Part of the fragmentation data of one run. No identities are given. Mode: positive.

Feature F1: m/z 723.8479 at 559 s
563.3781;999,679.4568;973,409.2634;919,467.3076;837,117.0906;799,175.1308;796,438.2931;770,389.2533;760,99.0826;747,157.1019;745,361.2745;735,337.1104;709,447.2908;696,505.3379;650,525.3547;609,380.2462;578,583.8947;575,157.1238;562,409.7726;526,496.3333;506,215.1444;483,621.4146;465,186.1232;457,583.4025;447,438.7934;444,554.3725;444,555.3770;439,467.8073;419,525.8593;416,313.2018;406,233.1735;380,331.2087;378,322.2090;372,362.2769;367,371.2374;347,400.2615;341

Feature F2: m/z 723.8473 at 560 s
505.3369;999,438.2919;970,467.3059;905,679.4659;905,563.3794;773,186.1248;764,496.3288;764,621.4205;741,409.2649;719,389.2539;689,351.2246;679,438.7931;658,525.3564;595,380.2439;591,447.2948;572,554.3724;499,117.0909;484,361.2703;480,157.1212;436,409.7654;427,313.1962;406,337.1014;400,362.2828;385,175.1330;369,680.4651;369,496.8361;358,342.2247;354,115.0745;343,448.3041;333,331.2069;329,215.1434;304,583.3933;300,233.1762;272,622.4189;272,371.2422;256,612.4208;253

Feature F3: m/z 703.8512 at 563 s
184.0732;999,365.1362;500,117.0913;248,175.1326;170,337.1027;133,87.0428;122,115.0750;111,366.1406;76,157.1210;70,233.1734;69,99.0798;66,185.0751;53,108.0835;42,124.9992;36,176.1350;32

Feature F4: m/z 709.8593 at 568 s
365.1355;999,108.0856;439,175.1320;372,117.0912;347,366.1380;299,137.1055;233,505.3347;191,157.1213;189,166.1285;183,99.0805;166,233.1727;153,337.1061;150,621.4203;150,115.0739;147,389.2489;135,563.3707;119,679.4581;109,195.1483;90,371.2406;88,97.0643;82,338.1141;73,447.2853;73,694.6356;65,87.0446;65,291.2128;65,101.0940;55,118.0928;54,448.2986;54,186.1220;52,185.1145;48,564.3875;48,184.0746;47,255.1596;43,224.1721;42,429.2801;42,273.1962;41

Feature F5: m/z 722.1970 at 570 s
409.2692;999,467.3086;852,380.2473;830,447.2929;824,496.3307;817,409.7746;693,438.2852;688,467.8106;669,117.0909;653,389.2509;576,525.3509;562,496.8294;549,175.1324;521,505.3335;505,525.8544;481,371.2395;459,361.2729;458,621.4211;436,563.3760;416,157.1226;409,233.1730;403,554.8710;399,680.4627;397,99.0803;391,583.3938;386,438.7923;379,313.1969;376,612.9166;369,679.4687;362,186.1242;350,351.2261;335,448.2929;329,583.8914;327,342.2193;283,337.1028;259,554.3670;257

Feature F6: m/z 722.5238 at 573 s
447.2907;999,409.2683;855,438.2907;810,117.0914;783,467.3134;777,496.3319;658,380.2462;647,389.2517;630,496.8340;623,679.4625;547,361.2713;542,621.4180;541,554.3707;533,467.8146;524,505.3308;500,438.7914;414,563.3760;410,409.7697;369,380.7462;368,175.1337;340,157.1234;337,186.1258;332,99.0797;330,157.1040;327,439.2876;290,429.2858;288,525.8519;288,525.3480;276,371.2447;259,641.4315;252,583.8980;238,331.2066;235,390.2522;227,564.3821;224,497.3327;220,322.2010;217

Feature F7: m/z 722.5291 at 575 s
438.2920;999,467.3109;984,409.2690;922,447.2916;721,438.7924;646,505.3350;635,389.2524;579,525.3574;561,175.1340;555,361.2736;489,496.3299;486,117.0913;476,351.2265;464,409.7714;446,496.8354;440,313.1985;439,186.1241;414,563.3692;397,679.4631;397,380.2445;385,621.4212;384,467.8054;370,115.0748;349,371.2422;337,554.3712;305,583.3896;301,525.8524;284,233.1757;277,439.2938;277,583.8964;276,448.3025;269,468.3124;261,554.8810;239,99.0813;236,380.7485;222,337.1034;210

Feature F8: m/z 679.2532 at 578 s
365.1360;999,337.1050;491,366.1407;216,338.1076;123

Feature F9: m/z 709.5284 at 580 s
365.1362;999,108.0862;320,117.0903;243,366.1430;162,175.1324;131,337.1065;120,447.2936;110,157.1225;108,621.4220;97,505.3376;95,115.0757;94,184.0730;93,233.1745;88,186.1244;85,87.0458;84,679.4597;73,563.3728;71,137.1054;65,195.1470;53,99.0807;52,81.0308;47,389.2533;45,206.1389;44,291.2214;43,390.2502;38,331.2098;36,545.3701;34,166.1270;34,367.1410;33,118.0940;31,622.4228;30

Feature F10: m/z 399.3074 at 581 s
399.3090;999,115.9627;142,397.4602;52,337.1108;43,133.9731;42

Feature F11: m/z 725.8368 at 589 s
725.8322;999,117.0912;114,175.1342;94,438.2870;92,467.3068;89,380.2473;75,447.2928;75,99.0818;61,525.3519;54,361.2791;54,563.3736;52,337.1023;49,233.1741;47,679.4557;47,505.3403;45,409.2645;41,389.2467;39,438.7943;39,506.3385;39,554.3797;38,409.7712;38,108.0859;36,313.1997;35,583.4095;33,525.8517;33,437.2825;32,496.3261;31,115.0763;30,351.2286;30,584.4022;29,496.8325;29,680.4690;28,621.4082;27,186.1252;27,467.8116;26,351.7227;26

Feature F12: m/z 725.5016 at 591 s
725.5013;999,117.0903;143,175.1316;102,467.3131;102,525.3550;73,337.1045;69,438.2923;62,496.3307;61,380.2440;56,621.4259;55,115.0759;54,99.0794;53,157.1211;50,467.8165;50,331.2065;44,564.3768;44,496.8301;40,554.3688;39,87.0449;38,389.2498;38,679.4456;38,186.1217;37,108.0866;36,438.7916;36,361.2756;35,505.3338;35,563.3757;34,233.1772;34,101.0964;33,409.7701;32,330.2774;31,447.2894;30,409.2565;27,448.2974;26,100.0850;26

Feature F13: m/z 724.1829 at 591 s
117.0907;999,467.3068;654,496.3370;648,505.3354;585,438.2865;556,679.4595;519,233.1740;424,621.4138;409,361.2788;353,447.2890;348,409.7703;345,409.2690;322,99.0831;303,175.1317;287,563.3781;277,337.1074;271,389.2500;256,612.4145;248,438.7995;243,380.2413;237,351.2212;235,157.1040;221,166.1303;221,622.4257;221,313.2039;214,721.1530;214,554.3698;211,467.8051;206,203.0938;200,365.1432;200,371.2437;200,380.7482;200

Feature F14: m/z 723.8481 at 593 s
175.1319;999,117.0902;855,99.0798;730,467.3211;627,313.2028;597,409.2643;564,496.3304;564,157.1221;557,447.2892;545,233.1747;538,337.1003;501,438.2859;431,505.3407;391,563.3788;347,129.0579;339,186.1247;339,496.8304;339,159.1368;335,467.8053;335,351.7267;332,679.4566;332,621.4185;321,157.1031;317,362.2760;317,525.8587;313,166.1247;310,680.4719;299

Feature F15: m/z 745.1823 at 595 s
745.1837;999,679.4572;79,447.2961;76,409.2680;67,467.3070;66,438.2942;65,496.3276;54,186.1261;52,337.0988;47,554.8762;42,380.2476;42,621.4146;42,117.0891;41,215.1475;40,563.3668;40,389.2514;40,737.5024;40,583.3979;40,438.7867;39,554.3801;37,525.3550;36,525.8511;36,157.1203;36,505.3343;33,409.7653;32,99.0796;31,390.2511;30,379.2357;26,506.3408;26,115.0727;25,466.8074;25,351.2231;25,233.1729;24,81.0308;22,331.1996;22,247.8325;22

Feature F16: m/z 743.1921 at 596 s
438.2875;999,496.3334;799,505.3352;650,175.1336;642,157.1021;628,380.2444;612,563.3845;604,99.0806;560,337.1055;549,409.2714;475,621.4207;469,115.0749;464,496.8312;461,157.1206;442,737.4974;431,438.7910;425,447.2968;414,679.4561;414,467.8071;409,583.3956;384,186.1218;376,467.3148;351,554.3810;346,641.9392;343,184.0758;329,409.7607;302,233.1758;291,525.3500;274,545.3708;272,448.2986;266,338.1046;258,117.0908;252,445.2740;244,466.3083;241,583.9034;241,389.2393;236

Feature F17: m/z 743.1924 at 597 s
438.2892;999,117.0911;801,447.2927;758,505.3294;758,337.1011;617,409.2671;573,737.4912;565,175.1345;539,525.3513;532,679.4617;519,380.2476;488,554.3716;478,680.4599;457,563.3793;452,389.2502;444,233.1723;411,525.8574;411,467.8099;406,496.8285;396,467.3093;393,621.4134;383,524.3394;370,99.0799;354,186.1243;336,438.7835;334,583.3964;329,184.0738;313,313.1980;311,506.3352;306,371.2388;300,87.0442;293,157.1230;293,738.5032;290,273.1834;285,338.1062;275,496.3352;275

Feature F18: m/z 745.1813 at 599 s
745.1818;999,467.3079;103,438.2899;69,337.1035;66,621.4207;66,175.1341;66,409.2673;65,186.1227;62,447.2938;62,389.2489;60,554.3729;55,505.3362;52,496.3328;51,380.2489;50,737.5101;50,525.3500;47,371.2449;44,563.3809;42,99.0788;41,496.8363;41,679.4589;40,438.7874;38,117.0896;38,351.2272;37,525.8560;36,554.8788;35,583.4019;34,738.5045;28,174.0677;27,380.7507;27,233.1739;26,115.0746;26,584.4047;26,313.2004;25,331.2087;23,468.3078;23

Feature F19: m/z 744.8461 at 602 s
744.8486;999,447.2920;122,467.3063;119,438.2912;91,409.2683;88,737.5098;82,525.3526;77,563.3768;76,409.7694;76,117.0902;75,505.3315;75,621.4201;66,679.4636;62,389.2482;59,467.8109;55,554.3729;55,496.3289;50,186.1229;43,496.8312;42,380.2467;39,583.8969;38,99.0822;38,337.1043;37,525.8539;36,738.5121;36,622.4150;36,351.2220;35,554.8717;35,175.1317;33,232.1139;33,371.2410;32,233.1720;30,448.2954;29,157.1226;27,331.2082;26,438.7891;25

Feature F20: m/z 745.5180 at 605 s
745.5154;999,496.3311;127,467.3091;126,438.2894;113,409.2676;88,679.4597;88,447.2918;87,737.5051;84,563.3775;77,525.8507;76,525.3569;72,117.0902;71,351.2256;66,389.2505;64,467.8100;63,554.3725;58,438.7919;57,99.0802;57,505.3352;54,337.1039;51,380.2483;48,380.7502;48,175.1337;46,496.8354;46,564.3839;44,186.1244;43,409.7706;43,331.2129;42,621.4117;41,583.3918;40,157.1222;40,583.8860;37,371.2386;36,622.4260;35,115.0765;34,233.1740;34

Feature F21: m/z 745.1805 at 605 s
745.1817;999,467.3102;92,409.2674;81,496.3329;80,447.2946;73,505.3377;72,380.2489;71,621.4161;71,438.2912;62,679.4584;60,117.0898;53,554.3699;52,389.2510;51,737.5043;51,525.3491;47,175.1329;47,438.7905;44,186.1254;43,563.3730;37,351.2249;37,467.8160;35,331.2072;33,99.0803;33,738.5115;32,337.1118;31,612.4203;29,496.8346;29,409.7677;28,313.1991;28,233.1736;28,342.2217;26,525.8607;26,564.3779;26,583.3917;25,371.2403;25,87.0439;24

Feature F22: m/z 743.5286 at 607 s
409.2693;999,467.3071;957,438.2882;820,447.2925;781,737.4990;753,679.4639;745,117.0917;696,389.2509;691,186.1232;672,505.3349;632,233.1743;583,496.3301;579,525.3505;576,621.4163;570,115.0757;563,409.7713;563,380.2485;537,583.3954;512,525.8513;414,554.8700;405,563.3736;400,554.3735;398,175.1334;394,351.2276;386,496.8310;370,157.1181;353,157.1030;338,99.0808;307,467.8100;300,738.5095;297,497.3314;292,438.7928;285,337.1055;268,313.2002;265,351.7304;249,680.4644;247

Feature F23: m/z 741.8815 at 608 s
496.3329;999,525.3534;967,117.0905;930,496.8299;917,438.2865;915,447.2927;876,467.3103;755,505.3348;677,409.2686;667,467.8104;648,679.4622;615,157.1034;594,389.2524;583,409.7706;559,380.7480;555,438.7898;542,737.5039;527,175.1313;524,380.2453;506,554.3734;505,233.1747;438,563.3732;425,621.4181;399,583.3894;375,371.2379;369,186.1242;351,429.2837;344,583.8960;339,351.7284;335,525.8528;329,351.2267;322,313.1958;321,612.4183;317,215.1462;291,331.2079;285,337.1019;274

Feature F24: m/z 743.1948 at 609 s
117.0911;999,467.3122;969,496.3296;864,447.2918;822,438.2908;810,438.7901;775,737.4990;704,621.4152;689,679.4645;667,554.3729;636,409.2654;609,505.3338;575,525.3489;575,157.1223;508,409.7678;501,467.8113;488,496.8326;479,563.3821;470,389.2521;469,337.1022;465,351.2246;464,99.0805;428,525.8559;424,380.2437;415,175.1304;406,115.0750;392,738.5049;377,680.4654;362,233.1739;338,186.1240;294,273.1815;282,380.7456;256,448.3003;254,331.2093;245,313.1990;243,261.1304;241

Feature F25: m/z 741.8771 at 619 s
409.2686;999,467.3088;763,117.0913;762,438.2857;665,496.3297;624,447.2919;590,525.3515;552,505.3347;549,679.4598;530,389.2534;514,175.1328;503,467.8123;470,554.3743;443,737.4995;427,496.8315;425,371.2393;405,186.1234;395,563.3760;376,115.0751;350,99.0807;343,621.4141;342,380.2409;329,554.8767;323,157.1219;315,525.8536;300,438.7852;299,409.7693;294,351.2242;287,583.3953;277,380.7456;244,313.1981;230,612.4133;224,337.0997;219,331.2089;216,468.3118;214,322.2004;212

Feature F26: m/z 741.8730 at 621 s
467.3083;999,409.2690;943,505.3336;851,389.2509;819,525.3518;765,438.2868;707,679.4672;703,563.3807;691,380.2469;681,737.5096;676,496.3287;631,117.0909;623,175.1312;601,554.3692;558,467.8127;554,621.4161;546,409.7690;517,447.2944;449,554.8732;423,186.1235;422,351.2270;390,525.8563;389,496.8234;382,438.7896;369,337.1040;352,583.3943;351,313.1987;344,342.2197;327,738.5076;323,157.1031;322,371.2411;316,273.1824;296,331.2128;291,99.0794;264,380.7523;263,555.3737;262

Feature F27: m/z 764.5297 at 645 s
764.5298;999,117.0907;170,467.3049;165,409.2635;150,737.5010;144,525.3549;138,438.2902;119,496.3285;115,583.3944;105,447.2944;100,467.8120;89,186.1247;88,380.7445;76,175.1316;76,438.7916;76,157.1037;74,389.2491;73,679.4617;73,496.8279;71,621.4222;68,261.1340;63,380.2443;63,525.8594;61,273.1813;60,505.3302;60,351.2280;57,313.1935;57,554.3674;53,233.1757;52,215.1431;48,232.1127;47,262.1357;47,563.3762;47,244.1673;45,409.7663;40,738.5052;39

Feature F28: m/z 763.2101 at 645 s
679.4604;999,175.1313;985,117.0908;811,505.3312;725,563.3790;697,525.3539;691,496.3260;631,186.1247;607,232.1131;574,737.5016;556,525.8525;535,467.3123;525,409.2676;515,621.4188;507,351.2247;496,554.3681;478,233.1751;415,380.2410;400,389.2498;396,438.2867;396,438.7895;388,447.2895;347,261.1329;335,290.1539;329,738.4982;329,583.3892;325,87.0455;321,157.1045;321,215.1438;306,203.0932;300,99.0799;296,583.8918;284,554.8723;278,244.1676;268,409.7741;268,612.4200;257

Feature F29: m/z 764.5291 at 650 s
764.5292;999,467.3083;145,496.3302;145,438.2849;129,409.2641;122,563.3766;122,737.5042;121,117.0905;117,554.3738;107,496.8298;106,447.2912;105,467.8133;91,380.2464;91,175.1336;77,679.4631;77,505.3356;77,583.8979;75,203.0930;70,186.1232;70,157.1036;67,621.4171;67,409.7658;62,389.2518;62,525.3528;59,233.1766;53,380.7489;49,215.1426;49,554.8708;49,438.7940;48,680.4602;48,526.3580;48,87.0454;48,583.3963;47,525.8598;41,506.3377;41,99.0803;41

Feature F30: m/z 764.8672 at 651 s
764.8636;999,117.0905;223,496.3283;208,438.2909;207,467.3094;190,409.2674;185,679.4641;181,737.5040;179,447.2928;166,525.3536;165,389.2485;160,380.2486;138,563.3765;132,467.8089;126,409.7713;116,186.1238;116,621.4147;114,505.3315;111,738.5031;109,233.1732;108,525.8564;106,99.0815;97,554.3680;97,612.4188;95,583.3984;88,351.2319;86,496.8291;81,157.1054;75,390.2535;71,175.1298;68,438.7888;66,622.4232;66,554.8745;66,261.1367;63,291.2154;60,680.4695;59

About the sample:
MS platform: maXis
Method: C18 RP-UPLC maXis Impact positive mode
Run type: blank
MassIVE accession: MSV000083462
